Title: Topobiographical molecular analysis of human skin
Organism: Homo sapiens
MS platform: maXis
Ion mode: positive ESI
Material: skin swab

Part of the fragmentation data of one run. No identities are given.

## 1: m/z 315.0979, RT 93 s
BEGIN PEAKS
84.989:4.01
105.032:50.34
106.036:4.01
107.040:5.05
123.043:6.97
125.095:3.83
128.997:4.01
148.981:4.01
149.058:100.00
149.157:3.49
150.062:12.02
151.062:6.10
156.068:3.66
163.073:3.31
169.028:3.83
177.090:59.42
178.093:4.35
181.103:5.05
244.990:3.31
251.231:3.49
260.177:3.31
261.086:3.49
292.054:4.18
310.143:3.31
312.044:3.31
313.214:4.01
313.277:3.31
END PEAKS

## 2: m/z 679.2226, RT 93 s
BEGIN PEAKS
229.072:3.23
291.195:3.52
331.222:3.23
335.187:3.52
337.102:59.47
337.817:3.52
338.110:9.28
339.107:5.06
365.134:100.00
366.135:24.33
367.142:7.87
371.213:3.09
END PEAKS

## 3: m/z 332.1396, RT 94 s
BEGIN PEAKS
95.083:3.38
99.091:3.10
105.031:27.93
106.038:6.35
133.086:3.24
143.070:3.10
149.026:3.52
149.058:100.00
150.060:18.20
151.098:3.38
197.065:3.52
207.143:4.23
209.114:3.24
262.224:3.67
264.166:3.10
END PEAKS

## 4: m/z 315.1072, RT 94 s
BEGIN PEAKS
105.032:31.96
106.036:4.89
127.143:3.30
149.058:100.00
150.063:7.40
151.063:4.89
177.090:40.62
178.095:5.69
END PEAKS

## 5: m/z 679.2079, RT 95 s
BEGIN PEAKS
163.071:3.07
177.091:3.33
265.994:3.33
337.101:58.94
338.106:9.87
365.135:100.00
366.136:26.54
499.607:3.60
552.594:3.07
END PEAKS

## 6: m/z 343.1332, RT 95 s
BEGIN PEAKS
105.031:25.63
163.074:100.00
164.077:13.87
END PEAKS

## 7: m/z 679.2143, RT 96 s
BEGIN PEAKS
148.068:3.07
337.103:51.37
338.109:8.86
365.133:100.00
366.136:19.48
367.140:5.55
END PEAKS

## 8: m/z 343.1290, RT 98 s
BEGIN PEAKS
105.032:14.43
163.074:100.00
164.077:10.42
END PEAKS

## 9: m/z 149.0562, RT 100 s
BEGIN PEAKS
95.079:4.37
105.032:40.87
105.072:3.28
106.036:5.62
107.005:3.59
107.077:3.74
113.965:3.90
114.956:3.74
115.005:3.90
126.977:2.96
130.006:3.90
131.012:3.43
143.089:3.12
146.989:3.59
149.058:100.00
END PEAKS

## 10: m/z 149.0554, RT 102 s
BEGIN PEAKS
105.031:37.43
106.035:4.83
114.973:2.97
116.050:2.73
121.101:2.48
126.040:2.48
126.968:2.60
130.006:2.23
130.026:3.34
131.974:2.85
132.003:2.73
149.058:100.00
END PEAKS

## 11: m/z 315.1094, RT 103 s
BEGIN PEAKS
105.032:27.56
106.036:4.75
111.068:4.93
122.085:3.83
145.046:3.47
145.837:3.65
149.057:100.00
150.062:13.68
151.067:4.20
177.088:59.67
178.091:6.75
201.110:3.47
245.227:4.02
269.025:3.47
271.149:4.93
272.267:4.20
289.031:4.02
299.305:5.66
311.184:4.02
313.137:3.65
END PEAKS

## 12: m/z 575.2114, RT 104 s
BEGIN PEAKS
109.024:7.12
111.122:7.12
125.058:6.53
150.983:6.53
163.072:5.94
186.877:6.82
233.077:6.23
235.743:5.64
246.127:7.12
259.061:6.23
260.071:7.12
261.106:27.59
262.112:13.35
275.085:5.94
293.053:5.94
337.104:100.00
338.106:18.40
340.035:6.23
365.133:80.71
366.136:22.25
366.258:7.42
367.141:7.42
422.223:5.94
431.225:6.23
444.940:5.94
495.001:7.12
531.309:6.53
535.092:6.53
END PEAKS

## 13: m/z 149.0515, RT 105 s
BEGIN PEAKS
105.032:100.00
107.050:20.53
117.038:23.21
123.040:18.75
123.080:16.96
125.002:17.85
132.002:22.32
END PEAKS

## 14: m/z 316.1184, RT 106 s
BEGIN PEAKS
105.032:32.45
106.032:3.64
113.904:3.15
123.045:3.81
130.067:3.15
139.147:4.31
149.058:100.00
150.062:7.78
163.074:3.31
173.113:3.15
177.090:50.34
178.091:5.96
179.006:3.81
179.100:3.64
185.130:3.31
188.064:3.15
212.175:3.48
247.158:3.31
265.091:3.31
275.194:3.15
293.065:3.48
END PEAKS

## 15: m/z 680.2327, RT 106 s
BEGIN PEAKS
101.068:3.95
105.032:9.31
325.155:3.38
336.955:3.24
337.105:69.38
338.104:18.76
339.110:3.24
365.133:100.00
366.136:30.62
367.144:6.06
368.155:4.94
405.179:3.10
508.853:3.67
593.465:3.10
END PEAKS

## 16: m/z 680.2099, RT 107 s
BEGIN PEAKS
261.102:3.75
289.109:3.15
337.103:68.07
338.107:16.94
339.107:3.75
365.133:100.00
366.134:37.04
367.140:9.89
372.080:3.30
393.302:3.30
418.949:3.45
419.095:3.75
419.303:3.30
439.197:3.45
526.681:3.60
534.623:3.15
574.435:3.15
635.116:3.15
641.234:3.30
677.989:3.30
END PEAKS

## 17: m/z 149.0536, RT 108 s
BEGIN PEAKS
84.945:5.70
105.032:49.85
106.038:6.27
107.040:6.56
110.004:5.98
149.057:100.00
END PEAKS

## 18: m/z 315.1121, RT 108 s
BEGIN PEAKS
105.032:43.77
106.034:8.30
116.982:4.77
119.081:4.15
123.042:4.36
129.053:4.57
149.058:100.00
150.060:13.90
177.089:47.73
178.095:3.74
179.096:4.77
183.099:5.40
205.191:5.19
254.117:4.57
271.270:3.94
272.050:4.36
273.061:3.94
279.113:3.94
283.029:4.57
285.053:4.36
297.159:5.40
298.143:4.15
300.076:3.94
END PEAKS

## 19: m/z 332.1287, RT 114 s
BEGIN PEAKS
94.043:3.84
105.032:13.71
137.057:3.11
148.999:3.66
149.058:100.00
149.153:4.75
150.061:14.44
151.068:3.84
163.074:3.66
167.068:3.47
210.124:3.47
237.217:3.47
245.090:4.75
247.877:4.39
252.020:3.47
262.037:4.02
265.936:3.47
291.086:3.84
309.957:4.02
313.203:5.67
314.940:3.47
314.997:4.21
END PEAKS

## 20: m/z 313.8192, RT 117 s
BEGIN PEAKS
105.033:16.86
147.112:3.09
149.058:100.00
150.062:12.61
160.984:3.09
171.099:3.34
177.090:19.82
178.097:3.73
219.138:3.34
281.112:3.22
294.819:3.34
299.118:5.40
END PEAKS

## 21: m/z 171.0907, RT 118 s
BEGIN PEAKS
97.964:12.28
99.077:11.69
101.056:12.87
103.040:16.37
107.087:12.28
109.025:36.84
109.098:12.28
109.963:11.69
111.046:15.79
112.046:12.87
115.003:11.69
123.080:13.45
125.059:16.37
125.091:21.05
126.028:44.44
136.082:12.28
138.040:11.69
138.077:12.87
140.058:14.03
141.054:56.13
151.039:21.65
151.070:12.87
152.102:12.28
153.089:14.62
155.104:11.69
160.077:11.69
169.049:100.00
169.078:12.87
END PEAKS

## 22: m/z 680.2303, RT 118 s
BEGIN PEAKS
337.102:58.06
338.107:5.23
339.114:4.03
365.134:100.00
366.135:21.13
367.142:3.59
END PEAKS

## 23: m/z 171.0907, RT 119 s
BEGIN PEAKS
95.083:28.96
97.064:26.33
97.098:18.43
101.022:18.43
105.074:22.81
109.064:24.57
110.031:17.55
111.043:22.81
112.010:17.55
112.042:19.31
123.080:35.97
124.108:19.31
125.093:18.43
126.029:31.58
127.042:25.45
132.000:19.31
136.930:19.31
141.027:21.93
141.055:100.00
142.058:20.19
142.967:19.31
143.048:17.55
151.076:21.93
155.106:21.05
156.028:21.93
160.067:19.31
169.052:72.82
169.083:19.31
END PEAKS

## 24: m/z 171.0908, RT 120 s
BEGIN PEAKS
105.068:15.94
107.895:15.22
109.027:52.18
109.064:16.67
110.035:27.54
111.007:21.01
111.045:21.74
111.080:18.11
111.994:17.40
112.044:18.11
121.053:19.57
126.065:17.40
127.031:18.84
130.013:18.84
132.001:26.09
133.063:19.57
136.089:21.74
137.094:32.61
141.054:92.04
148.010:14.49
151.072:27.54
152.065:15.94
152.107:18.11
153.092:15.94
154.981:17.40
165.053:19.57
169.047:100.00
169.082:15.22
END PEAKS

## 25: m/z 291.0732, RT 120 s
BEGIN PEAKS
115.052:18.87
119.048:16.17
121.029:6.20
123.042:69.82
127.035:5.93
138.824:7.55
139.037:100.00
147.041:23.72
161.060:10.51
163.036:10.24
165.054:26.95
169.054:6.74
176.058:6.20
179.069:10.78
181.047:6.20
183.024:7.01
191.138:6.20
194.109:6.74
203.060:5.93
204.039:7.28
205.091:11.05
207.063:27.76
208.066:10.78
249.072:10.78
251.048:7.82
251.076:13.75
274.074:6.20
274.166:7.55
END PEAKS

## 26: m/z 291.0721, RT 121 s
BEGIN PEAKS
115.052:7.48
119.046:4.38
123.042:48.58
124.049:5.93
128.034:3.09
135.042:5.54
139.037:100.00
140.041:7.21
147.041:13.79
151.042:4.12
157.045:3.09
161.058:3.48
163.034:6.83
163.072:3.09
165.053:20.23
166.057:5.80
169.048:6.45
179.066:5.54
181.048:10.18
201.109:5.54
207.063:12.89
207.097:3.09
208.067:5.54
249.071:3.22
249.156:3.61
257.176:3.22
273.073:3.35
END PEAKS

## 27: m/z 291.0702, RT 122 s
BEGIN PEAKS
105.034:3.80
115.051:4.44
119.048:3.64
123.042:64.16
125.998:4.28
127.985:4.44
131.046:4.28
139.037:100.00
140.038:12.68
147.043:9.83
151.037:3.80
152.077:3.64
159.117:3.64
160.989:3.64
163.035:8.08
165.052:20.76
166.055:6.02
181.048:3.80
203.105:3.96
207.063:11.72
208.063:4.12
237.039:4.12
246.077:4.44
250.082:3.80
255.154:4.28
258.077:3.96
268.937:4.75
273.071:6.97
END PEAKS

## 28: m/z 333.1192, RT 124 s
BEGIN PEAKS
91.054:3.49
103.054:3.33
105.033:24.56
106.034:3.01
124.951:3.80
129.105:3.80
135.036:3.96
137.056:5.70
149.058:100.00
150.062:15.05
152.065:3.96
154.067:3.17
167.068:13.94
168.055:3.33
169.059:3.80
183.032:3.49
183.061:3.01
183.204:3.01
186.078:3.49
187.061:3.64
211.067:4.60
228.198:3.49
240.095:3.80
259.088:3.49
264.987:4.44
304.129:3.17
312.131:3.64
331.264:3.17
END PEAKS

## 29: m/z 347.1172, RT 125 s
BEGIN PEAKS
91.052:6.36
105.031:10.11
105.070:6.36
113.105:6.36
123.043:6.65
125.060:17.35
127.039:7.23
135.043:11.27
139.036:8.38
148.064:7.81
150.095:6.36
151.098:6.65
153.054:17.63
154.060:7.23
161.077:6.07
163.039:6.65
165.079:13.00
166.055:6.36
170.050:7.23
185.079:100.00
186.082:10.69
223.057:6.65
227.136:6.93
263.110:7.51
270.096:6.65
292.006:6.65
314.098:6.36
331.195:6.36
END PEAKS

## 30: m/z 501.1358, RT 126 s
BEGIN PEAKS
122.079:33.90
137.061:33.90
139.032:37.30
178.995:50.87
183.150:32.22
185.077:84.79
195.066:39.00
206.134:35.61
211.007:33.90
211.085:35.61
217.027:40.69
219.059:62.75
255.113:37.30
261.104:66.12
279.099:39.00
301.113:67.81
303.120:100.00
305.246:37.30
323.683:37.30
348.103:67.81
348.129:35.61
353.742:35.61
361.113:39.00
363.118:39.00
387.167:33.90
405.239:42.40
444.315:37.30
461.241:37.30
END PEAKS

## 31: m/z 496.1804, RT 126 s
BEGIN PEAKS
110.033:6.48
111.041:9.07
125.059:12.95
133.050:19.69
153.052:15.54
154.059:9.07
170.056:7.77
178.057:10.36
185.079:100.00
186.080:12.43
197.077:13.48
209.078:19.17
221.082:9.07
225.091:8.55
227.052:6.99
227.088:21.77
261.107:11.14
263.089:8.81
281.104:17.61
282.100:8.29
300.109:7.25
303.122:8.81
313.059:7.77
317.114:10.88
337.102:15.03
341.069:6.74
364.054:6.74
455.066:6.99
END PEAKS

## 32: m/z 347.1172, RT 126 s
BEGIN PEAKS
95.013:8.53
105.032:7.21
110.034:14.10
111.038:6.88
122.026:7.54
123.041:6.88
125.058:12.13
126.060:11.47
127.035:6.88
139.036:12.13
151.037:8.20
153.052:33.45
154.062:15.41
155.063:12.13
159.077:7.54
163.074:11.80
164.078:8.53
169.048:8.20
171.058:7.54
177.051:7.21
185.078:100.00
193.050:7.21
209.057:7.87
225.040:7.21
225.094:7.21
274.100:8.20
341.032:7.54
345.087:8.85
END PEAKS

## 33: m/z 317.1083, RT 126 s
BEGIN PEAKS
105.032:22.20
124.048:3.03
149.058:75.00
150.061:9.22
167.025:3.03
167.067:4.00
171.097:100.00
172.101:7.89
177.088:21.96
178.094:6.92
179.093:4.25
185.077:3.76
189.054:3.03
197.082:4.49
209.077:4.73
227.092:5.58
263.090:7.40
265.097:3.03
281.103:5.10
END PEAKS

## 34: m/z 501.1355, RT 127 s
BEGIN PEAKS
105.033:34.36
135.057:35.93
136.076:34.36
137.057:100.00
138.063:34.36
160.921:40.62
166.984:43.74
185.079:40.62
186.081:32.81
187.091:68.71
200.111:32.81
207.055:35.93
235.072:34.36
267.160:37.48
307.261:35.93
319.068:37.48
331.126:45.29
333.148:34.36
368.083:40.62
369.117:37.48
371.206:43.74
375.127:35.93
377.194:35.93
414.298:40.62
423.110:34.36
443.072:34.36
444.119:40.62
460.191:35.93
END PEAKS

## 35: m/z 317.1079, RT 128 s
BEGIN PEAKS
93.032:6.75
97.032:6.49
105.032:48.56
106.034:11.43
136.045:11.17
149.058:82.62
150.060:22.60
163.041:7.53
167.033:6.49
171.097:100.00
172.103:12.99
177.089:43.12
178.095:10.13
181.046:7.28
182.059:7.79
184.071:6.75
185.078:10.13
189.052:7.01
194.058:12.73
197.080:19.74
209.076:14.81
215.029:6.75
223.094:10.65
227.092:12.21
251.089:16.10
263.089:12.21
281.101:12.21
299.174:7.01
END PEAKS

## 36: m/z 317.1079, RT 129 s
BEGIN PEAKS
105.032:36.89
106.037:5.74
124.050:7.58
137.023:5.94
139.040:5.12
143.120:5.12
149.006:4.92
149.058:100.00
150.063:11.27
155.110:4.92
159.112:5.12
166.059:7.58
167.066:5.74
171.097:75.20
177.089:32.37
179.030:5.53
182.052:8.61
194.052:4.92
194.975:5.12
209.077:8.61
225.034:5.12
227.091:8.61
233.183:4.92
235.096:4.92
251.091:8.61
263.084:17.00
264.099:8.40
281.099:6.97
END PEAKS

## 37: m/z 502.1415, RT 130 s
BEGIN PEAKS
117.055:33.91
137.060:100.00
147.042:38.98
154.052:32.20
187.026:40.69
188.129:38.98
197.006:37.31
213.120:38.98
262.121:38.98
268.035:35.60
303.124:33.91
321.106:33.91
329.078:35.60
332.039:54.25
348.263:42.36
361.101:25.44
390.059:35.60
430.115:32.20
461.318:33.91
468.554:44.07
499.181:40.69
END PEAKS

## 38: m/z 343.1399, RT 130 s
BEGIN PEAKS
105.032:31.45
133.081:4.26
163.074:100.00
164.076:12.10
185.080:5.00
327.198:7.17
END PEAKS

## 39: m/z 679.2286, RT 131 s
BEGIN PEAKS
141.065:3.31
163.074:3.31
186.073:3.31
199.071:3.02
203.069:4.46
221.017:3.31
222.044:3.16
247.011:3.16
266.997:3.16
267.030:3.16
272.962:3.16
277.146:3.02
286.010:3.02
322.133:3.16
336.222:3.60
337.103:87.79
338.107:14.25
341.231:3.02
364.149:3.02
365.134:100.00
366.135:35.82
367.135:3.02
367.206:4.17
369.220:4.03
563.957:3.74
622.161:4.03
END PEAKS

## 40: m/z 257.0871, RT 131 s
BEGIN PEAKS
91.052:17.64
97.114:24.26
102.056:16.18
103.075:29.42
105.032:47.05
105.072:19.12
107.048:18.38
112.993:18.38
123.047:19.12
125.093:17.64
135.115:27.95
137.058:28.67
141.052:17.64
149.094:16.18
149.132:16.91
150.137:16.91
151.073:17.64
159.145:19.12
163.072:100.00
163.140:17.64
165.089:16.91
193.138:19.86
195.219:18.38
213.919:19.12
237.026:19.86
241.029:22.07
253.081:16.91
255.117:22.80
END PEAKS

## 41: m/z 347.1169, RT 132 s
BEGIN PEAKS
93.066:5.55
97.061:5.34
105.034:4.70
106.040:4.70
110.034:7.48
120.070:5.13
125.058:30.57
133.086:5.77
139.039:12.61
153.054:14.95
154.060:18.16
163.069:15.81
164.077:4.91
165.053:5.34
165.101:5.77
170.056:5.34
185.078:100.00
186.083:9.40
187.110:5.55
197.020:5.55
211.071:10.25
247.084:5.13
267.046:5.55
275.112:4.91
287.091:4.91
290.039:6.41
311.120:5.77
317.104:5.55
END PEAKS

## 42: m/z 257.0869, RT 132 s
BEGIN PEAKS
103.074:36.89
105.030:19.67
106.033:18.03
107.046:22.95
110.975:21.31
117.091:21.31
133.061:36.89
135.115:18.03
139.107:17.21
144.077:19.67
163.072:100.00
165.087:41.80
174.158:22.13
192.186:24.58
194.137:24.58
195.141:18.03
195.173:18.85
197.118:19.67
201.186:25.40
205.128:18.03
215.198:18.85
221.116:19.67
223.052:22.13
223.094:31.15
233.210:19.67
237.221:18.03
241.134:18.85
255.118:45.90
END PEAKS

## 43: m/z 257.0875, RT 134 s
BEGIN PEAKS
101.060:28.92
102.091:33.75
103.073:46.98
104.078:27.72
105.031:44.57
117.089:27.72
125.095:54.22
135.115:27.72
139.112:61.47
162.012:27.72
163.075:100.00
167.105:27.72
169.077:31.34
185.076:32.54
189.046:31.34
193.113:27.72
193.137:32.54
196.126:31.34
201.182:46.98
202.101:27.72
205.114:39.76
217.118:28.92
219.015:33.75
221.086:32.54
224.072:27.72
237.216:27.72
239.135:28.92
255.230:28.92
END PEAKS

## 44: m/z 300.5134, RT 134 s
BEGIN PEAKS
98.972:8.55
103.075:10.03
105.032:33.08
109.061:8.92
123.044:8.55
124.126:8.55
127.089:8.55
143.116:9.67
144.114:17.47
177.089:100.00
178.095:21.56
193.047:9.67
194.053:11.52
207.129:10.41
214.053:9.30
239.234:18.21
244.079:10.03
257.248:41.26
258.253:8.92
259.046:14.12
259.136:9.67
265.141:8.92
267.121:8.92
268.071:27.15
277.074:14.87
284.161:8.92
285.280:24.90
292.125:9.67
END PEAKS

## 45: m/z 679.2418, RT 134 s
BEGIN PEAKS
240.119:3.03
337.102:34.42
338.109:17.53
349.146:3.28
364.188:3.28
365.133:100.00
366.137:20.94
367.145:4.41
367.655:3.03
398.118:3.41
521.588:3.03
596.233:3.15
648.529:3.41
END PEAKS

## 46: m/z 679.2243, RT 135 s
BEGIN PEAKS
105.032:3.18
124.880:3.31
168.974:3.18
250.998:3.05
260.090:3.05
311.026:3.18
317.104:3.18
337.104:74.71
338.107:10.73
339.113:4.77
365.133:100.00
366.139:15.89
367.141:4.37
416.117:3.58
425.940:3.18
429.101:3.31
501.173:3.97
513.150:3.31
533.098:3.05
538.177:3.31
END PEAKS

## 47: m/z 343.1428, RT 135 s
BEGIN PEAKS
105.032:33.03
106.031:4.94
133.083:4.39
163.073:100.00
164.078:12.95
185.079:4.06
244.064:3.07
327.197:4.61
END PEAKS

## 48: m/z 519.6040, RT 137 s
BEGIN PEAKS
105.034:64.08
134.042:56.39
140.124:56.39
165.050:74.33
183.109:89.70
212.987:66.65
214.118:61.50
227.067:61.50
229.115:69.23
233.013:64.08
245.075:94.85
257.095:89.70
283.147:100.00
294.110:64.08
297.203:58.97
337.108:97.42
340.218:58.97
342.076:61.50
344.189:69.23
395.235:61.50
419.185:58.97
439.768:58.97
449.272:64.08
498.475:87.17
500.176:69.23
513.933:61.50
514.283:64.08
515.210:64.08
END PEAKS

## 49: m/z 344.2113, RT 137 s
BEGIN PEAKS
105.032:41.87
106.034:4.14
133.085:4.76
163.074:100.00
164.077:5.90
177.109:11.99
239.148:3.83
327.199:11.89
328.203:5.27
329.201:3.62
END PEAKS

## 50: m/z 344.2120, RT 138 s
BEGIN PEAKS
90.032:4.01
105.031:69.14
106.036:11.32
133.087:5.23
163.074:100.00
164.076:24.56
165.088:4.18
177.116:6.62
202.081:3.83
209.053:3.66
213.155:4.18
224.060:4.70
239.147:3.49
255.237:3.49
284.087:3.31
303.135:3.49
305.681:3.49
310.211:3.49
327.200:5.75
END PEAKS

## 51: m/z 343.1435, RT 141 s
BEGIN PEAKS
105.033:41.72
106.034:8.62
142.075:3.06
163.074:100.00
164.077:16.89
220.069:3.63
222.044:3.17
END PEAKS
